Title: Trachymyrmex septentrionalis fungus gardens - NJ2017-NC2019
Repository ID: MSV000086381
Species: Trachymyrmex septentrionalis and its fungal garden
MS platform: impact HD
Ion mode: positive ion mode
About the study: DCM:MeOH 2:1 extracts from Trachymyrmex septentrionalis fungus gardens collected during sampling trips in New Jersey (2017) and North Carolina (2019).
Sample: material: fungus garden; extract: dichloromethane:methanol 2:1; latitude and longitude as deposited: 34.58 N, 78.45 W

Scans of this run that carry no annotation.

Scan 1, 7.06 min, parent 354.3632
<pre>
(71.0471,2)
(88.0399,3)
(158.1297,3)
(284.2803,44)
(285.2837,8)
(354.3631,100)
</pre>

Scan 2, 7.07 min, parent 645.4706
<pre>
(177.0327,19)
(313.2589,9)
(331.1783,8)
(335.2079,16)
(347.2086,9)
(389.2224,9)
(391.2368,9)
(519.3589,10)
(643.4546,59)
(645.4713,100)
</pre>

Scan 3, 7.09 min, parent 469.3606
<pre>
(83.0501,6)
(109.0703,6)
(135.0851,5)
(147.0913,6)
(187.1264,5)
(466.3752,5)
(466.4280,5)
(466.4948,5)
(467.3520,30)
(469.3589,100)
</pre>

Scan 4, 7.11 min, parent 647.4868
<pre>
(145.0015,5)
(177.0313,20)
(235.1137,3)
(331.2145,3)
(335.2075,13)
(391.2382,9)
(515.3301,5)
(644.4595,6)
(645.4707,29)
(647.4862,100)
</pre>

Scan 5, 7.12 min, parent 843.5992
<pre>
(415.3095,6)
(512.4279,8)
(545.3442,15)
(546.3486,6)
(634.5723,15)
(652.5885,11)
(713.4606,6)
(840.5695,8)
(841.5807,74)
(843.5974,100)
</pre>

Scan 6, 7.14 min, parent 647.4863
<pre>
(177.0308,8)
(313.2620,2)
(335.2089,14)
(336.2109,2)
(391.2372,7)
(392.2413,2)
(515.3320,4)
(644.4582,5)
(645.4705,13)
(647.4862,100)
</pre>

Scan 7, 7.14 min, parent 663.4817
<pre>
(177.0314,30)
(349.1905,11)
(352.3829,15)
(405.2203,11)
(489.3517,8)
(507.3605,20)
(563.3922,60)
(564.3939,21)
(661.4658,100)
(663.4810,27)
</pre>

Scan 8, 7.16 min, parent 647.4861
<pre>
(177.0318,9)
(313.2613,2)
(335.2092,16)
(336.2125,3)
(391.2357,9)
(392.2388,2)
(515.3325,3)
(644.4594,6)
(645.4712,13)
(647.4861,100)
</pre>

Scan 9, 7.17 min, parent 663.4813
<pre>
(177.0312,45)
(211.0370,12)
(251.1064,17)
(405.2150,15)
(507.3612,16)
(545.3795,12)
(563.3914,100)
(564.3950,36)
(661.4689,79)
(663.4735,40)
</pre>

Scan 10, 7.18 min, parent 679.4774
<pre>
(223.1149,11)
(407.2680,16)
(421.2783,10)
(507.3607,100)
(508.3658,39)
(563.3907,24)
(564.3952,17)
(676.4793,15)
(676.5200,12)
(677.4918,40)
</pre>

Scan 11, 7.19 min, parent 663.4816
<pre>
(145.0020,18)
(177.0314,70)
(251.1088,27)
(352.3861,20)
(407.2697,19)
(507.3618,48)
(563.3886,100)
(564.3934,39)
(661.4669,72)
(663.4802,37)
</pre>

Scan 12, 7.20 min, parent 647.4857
<pre>
(177.0321,7)
(313.2624,4)
(335.2086,15)
(336.2105,4)
(391.2371,11)
(392.2459,3)
(504.3626,12)
(644.4603,5)
(645.4680,35)
(647.4859,100)
</pre>

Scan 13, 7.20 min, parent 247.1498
<pre>
(107.0275,12)
(124.0567,100)
(148.0600,18)
(165.0895,8)
</pre>

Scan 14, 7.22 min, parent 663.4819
<pre>
(177.0310,41)
(251.1086,20)
(352.3817,16)
(407.2693,20)
(507.3615,70)
(508.3652,22)
(563.3908,100)
(564.3911,37)
(661.4726,38)
(663.4811,33)
</pre>

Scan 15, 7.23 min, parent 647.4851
<pre>
(69.0302,5)
(177.0320,13)
(333.1931,9)
(335.2073,20)
(337.2209,8)
(391.2367,12)
(504.3655,19)
(644.4596,17)
(645.4694,76)
(647.4863,100)
</pre>

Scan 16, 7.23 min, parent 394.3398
<pre>
(95.0521,1)
(109.0680,2)
(131.0568,1)
(134.0678,13)
(135.0703,1)
(159.0908,2)
(163.1261,1)
(322.2388,2)
(323.2502,4)
(394.3387,100)
</pre>

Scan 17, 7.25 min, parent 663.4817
<pre>
(177.0303,34)
(251.1090,24)
(352.3851,17)
(407.2702,16)
(507.3619,100)
(508.3646,39)
(563.3912,88)
(564.3928,25)
(661.5013,26)
(663.4802,47)
</pre>

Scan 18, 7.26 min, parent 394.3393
<pre>
(107.0523,1)
(109.0701,1)
(123.0855,1)
(134.0674,14)
(135.0707,3)
(145.0778,1)
(322.2401,2)
(323.2472,5)
(324.2512,1)
(394.3383,100)
</pre>

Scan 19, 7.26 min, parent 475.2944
<pre>
(251.0310,98)
(252.0343,17)
(307.0966,100)
(308.0989,19)
(363.1621,84)
(364.1647,24)
(365.1693,5)
(419.2298,5)
(473.3504,11)
(473.3858,7)
</pre>

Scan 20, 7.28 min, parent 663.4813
<pre>
(251.1084,19)
(352.3873,13)
(407.2678,16)
(495.2626,13)
(507.3626,100)
(508.3650,45)
(563.3907,61)
(564.3948,20)
(661.5062,22)
(663.4800,37)
</pre>

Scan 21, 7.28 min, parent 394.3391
<pre>
(95.0506,1)
(133.0712,1)
(134.0682,12)
(135.0699,1)
(145.0753,2)
(159.0923,2)
(322.2425,2)
(323.2477,3)
(324.2585,1)
(394.3391,100)
</pre>

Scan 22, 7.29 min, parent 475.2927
<pre>
(251.0302,78)
(252.0326,10)
(307.0965,100)
(308.0989,17)
(309.0992,4)
(363.1624,76)
(364.1653,25)
(419.2285,7)
(473.3479,7)
</pre>

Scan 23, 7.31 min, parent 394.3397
<pre>
(93.0345,2)
(95.0507,2)
(109.0697,3)
(123.0884,2)
(134.0672,10)
(145.0749,3)
(252.1626,2)
(322.2377,2)
(323.2483,4)
(394.3394,100)
</pre>

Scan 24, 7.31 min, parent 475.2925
<pre>
(251.0309,90)
(252.0321,7)
(307.0969,100)
(308.1008,14)
(363.1617,56)
(364.1667,11)
(419.2276,6)
(431.3253,9)
(473.3440,17)
(473.3878,17)
</pre>

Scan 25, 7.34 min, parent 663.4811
<pre>
(352.3820,58)
(439.1981,25)
(495.2615,54)
(507.3613,50)
(523.3637,23)
(551.3288,40)
(607.3922,32)
(660.4937,36)
(661.4982,100)
(663.4773,58)
</pre>

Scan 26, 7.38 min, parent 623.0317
<pre>
(331.9438,12)
(393.9629,21)
(413.9709,13)
(415.9666,14)
(455.9838,21)
(475.9894,22)
(477.9861,39)
(540.0038,88)
(558.0146,32)
(623.0320,100)
</pre>

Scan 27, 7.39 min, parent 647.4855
<pre>
(313.2614,12)
(333.1948,13)
(335.2053,13)
(391.2366,10)
(407.2703,9)
(517.3422,9)
(559.3956,21)
(644.4632,10)
(645.4694,53)
(647.4843,100)
</pre>

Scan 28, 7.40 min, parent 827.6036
<pre>
(319.2120,11)
(529.3433,10)
(530.3467,4)
(531.3654,11)
(648.5914,7)
(655.4948,7)
(666.5999,4)
(824.5884,5)
(825.5861,24)
(827.6043,100)
</pre>

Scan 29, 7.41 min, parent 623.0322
<pre>
(331.9427,11)
(393.9627,20)
(413.9703,13)
(415.9649,11)
(455.9816,17)
(475.9896,18)
(477.9854,38)
(540.0035,93)
(558.0145,29)
(623.0317,100)
</pre>

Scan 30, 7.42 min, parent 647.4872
<pre>
(193.0985,7)
(313.2580,9)
(335.2039,11)
(391.2402,20)
(517.3425,13)
(559.3934,12)
(644.4694,10)
(645.4646,28)
(645.4885,28)
(647.4858,100)
</pre>

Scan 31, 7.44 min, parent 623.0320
<pre>
(393.9630,21)
(413.9712,13)
(415.9662,11)
(455.9827,18)
(475.9890,20)
(477.9853,37)
(540.0035,87)
(541.0073,12)
(558.0157,28)
(623.0322,100)
</pre>

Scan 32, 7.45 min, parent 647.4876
<pre>
(95.0510,4)
(333.1929,4)
(335.2092,6)
(336.2115,3)
(391.2337,6)
(517.3473,9)
(519.3672,5)
(644.4882,5)
(645.4717,21)
(647.4847,100)
</pre>

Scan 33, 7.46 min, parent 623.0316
<pre>
(331.9417,11)
(393.9632,20)
(413.9699,15)
(415.9662,13)
(455.9813,19)
(475.9893,18)
(477.9844,35)
(540.0036,86)
(558.0150,29)
(623.0317,100)
</pre>

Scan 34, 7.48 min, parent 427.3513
<pre>
(95.0510,22)
(107.0526,20)
(109.0690,18)
(121.0342,21)
(133.0719,17)
(147.0889,21)
(149.0693,24)
(149.1060,19)
(425.3725,31)
(427.3499,100)
</pre>

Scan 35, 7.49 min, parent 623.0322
<pre>
(331.9430,12)
(393.9634,22)
(413.9695,12)
(415.9657,13)
(455.9839,20)
(475.9890,19)
(477.9853,39)
(540.0048,93)
(558.0166,33)
(623.0310,100)
</pre>

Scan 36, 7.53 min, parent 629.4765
<pre>
(313.2626,2)
(317.1960,7)
(319.2122,2)
(355.0580,2)
(373.2246,5)
(375.2409,2)
(626.4832,2)
(627.4578,3)
(627.4998,5)
(629.4758,100)
</pre>

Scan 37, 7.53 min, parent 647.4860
<pre>
(235.0763,4)
(313.2578,4)
(335.2091,21)
(336.2187,3)
(391.2381,7)
(407.2700,4)
(545.4155,3)
(644.4841,8)
(645.4691,22)
(647.4859,100)
</pre>

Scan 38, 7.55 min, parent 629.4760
<pre>
(313.2620,3)
(317.1966,8)
(319.2091,3)
(355.0614,4)
(373.2277,4)
(375.2443,3)
(626.4778,2)
(627.4555,3)
(627.4958,4)
(629.4761,100)
</pre>

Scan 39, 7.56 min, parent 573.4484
<pre>
(265.2366,4)
(282.2617,8)
(300.2708,5)
(317.1961,41)
(318.2011,7)
(411.3520,11)
(412.3558,5)
(571.4367,9)
(571.4726,7)
(573.4484,100)
</pre>

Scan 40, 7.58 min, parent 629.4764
<pre>
(313.2576,2)
(317.1967,13)
(318.1987,3)
(319.2116,3)
(373.2231,5)
(374.2309,1)
(375.2404,2)
(626.4727,1)
(627.5013,4)
(629.4755,100)
</pre>

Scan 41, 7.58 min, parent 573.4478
<pre>
(195.0795,4)
(317.1974,46)
(318.2016,10)
(319.2083,2)
(411.3557,10)
(412.3590,5)
(446.3932,3)
(570.4660,2)
(571.4644,6)
(573.4469,100)
</pre>

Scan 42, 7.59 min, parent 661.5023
<pre>
(349.2237,7)
(352.3822,6)
(405.2507,4)
(439.1951,4)
(495.2607,3)
(507.3582,5)
(631.4980,3)
(658.4711,3)
(659.4854,7)
(661.5033,100)
</pre>

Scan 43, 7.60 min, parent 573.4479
<pre>
(95.0511,3)
(121.0691,3)
(124.0585,3)
(177.0332,5)
(317.1963,58)
(318.2014,14)
(411.3540,5)
(446.3923,3)
(571.4614,5)
(573.4484,100)
</pre>

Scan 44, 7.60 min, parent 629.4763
<pre>
(313.2589,3)
(317.1978,11)
(318.1994,3)
(319.2123,8)
(320.2214,2)
(355.0627,2)
(373.2254,7)
(375.2433,2)
(627.4985,5)
(629.4749,100)
</pre>

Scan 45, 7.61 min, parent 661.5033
<pre>
(313.2637,3)
(349.2260,13)
(350.2242,4)
(352.3843,7)
(405.2584,9)
(495.2623,3)
(507.3622,3)
(631.4843,3)
(659.4730,8)
(661.5034,100)
</pre>

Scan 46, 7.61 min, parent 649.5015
<pre>
(198.0271,11)
(207.0794,13)
(211.0370,31)
(407.2703,29)
(519.3610,100)
(520.3655,31)
(631.4940,22)
(646.4908,14)
(647.4727,41)
(649.4963,58)
</pre>

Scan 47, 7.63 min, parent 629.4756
<pre>
(223.0443,2)
(313.2606,2)
(317.1976,17)
(318.2013,4)
(319.2119,8)
(355.0624,2)
(373.2259,6)
(375.2448,2)
(627.4915,6)
(629.4761,100)
</pre>

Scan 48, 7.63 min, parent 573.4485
<pre>
(177.0329,3)
(237.0910,3)
(317.1968,47)
(318.1974,9)
(319.2091,3)
(411.3552,8)
(570.4144,3)
(571.4374,6)
(571.4720,11)
(573.4471,100)
</pre>

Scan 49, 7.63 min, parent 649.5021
<pre>
(211.0365,13)
(253.0891,11)
(407.2691,20)
(507.3608,9)
(519.3606,100)
(520.3635,32)
(632.4936,10)
(634.5821,11)
(647.4782,17)
(649.4999,46)
</pre>

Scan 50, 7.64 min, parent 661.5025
<pre>
(249.0943,6)
(349.2260,8)
(352.3849,7)
(405.2527,6)
(406.2577,3)
(495.2594,3)
(507.3638,6)
(658.5244,3)
(659.4863,9)
(661.5024,100)
</pre>

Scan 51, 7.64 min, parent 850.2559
<pre>
(223.0446,18)
(284.9940,17)
(299.0504,33)
(300.0506,14)
(355.0600,100)
(356.0606,35)
(357.0581,20)
(359.0182,38)
(371.0931,31)
(429.0827,30)
</pre>

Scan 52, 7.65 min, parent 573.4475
<pre>
(177.0312,4)
(181.0610,3)
(317.1971,61)
(318.2006,13)
(411.3592,4)
(473.3548,4)
(474.3591,3)
(570.4800,3)
(571.4709,10)
(573.4468,100)
</pre>

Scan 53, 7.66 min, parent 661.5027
<pre>
(249.0936,5)
(349.2230,17)
(352.3827,9)
(405.2558,9)
(495.2600,7)
(507.3603,6)
(658.4742,6)
(659.4670,10)
(659.5226,7)
(661.5015,100)
</pre>

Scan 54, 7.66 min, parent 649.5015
<pre>
(211.0387,9)
(223.1119,10)
(263.1077,7)
(519.3633,100)
(520.3680,33)
(521.3726,9)
(631.4877,10)
(634.5760,17)
(647.4807,16)
(649.4922,20)
</pre>

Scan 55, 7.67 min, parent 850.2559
<pre>
(223.0447,25)
(284.9951,15)
(299.0477,45)
(355.0600,100)
(356.0612,41)
(357.0566,17)
(359.0191,24)
(371.0916,35)
(372.0933,15)
(429.0813,29)
</pre>

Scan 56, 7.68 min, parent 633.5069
<pre>
(319.2113,6)
(630.3735,6)
(630.4753,26)
(631.4901,100)
(633.5057,97)
</pre>

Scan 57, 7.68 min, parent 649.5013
<pre>
(207.0799,6)
(519.3635,100)
(520.3661,38)
(521.3658,7)
(631.4911,8)
(634.5743,8)
(646.4806,12)
(646.5530,8)
(647.4716,22)
(647.5598,6)
</pre>

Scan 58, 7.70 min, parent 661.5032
<pre>
(249.0917,9)
(313.2614,5)
(349.2224,13)
(352.3846,10)
(405.2587,13)
(495.2570,12)
(551.3208,6)
(658.6019,5)
(659.4900,21)
(661.5014,100)
</pre>

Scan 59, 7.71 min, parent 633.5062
<pre>
(319.2129,8)
(321.2279,5)
(630.3790,7)
(631.4913,100)
(633.5065,83)
</pre>

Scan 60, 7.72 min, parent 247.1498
<pre>
(83.0254,4)
(124.0572,100)
(125.0613,7)
(148.0604,23)
(165.0892,12)
</pre>
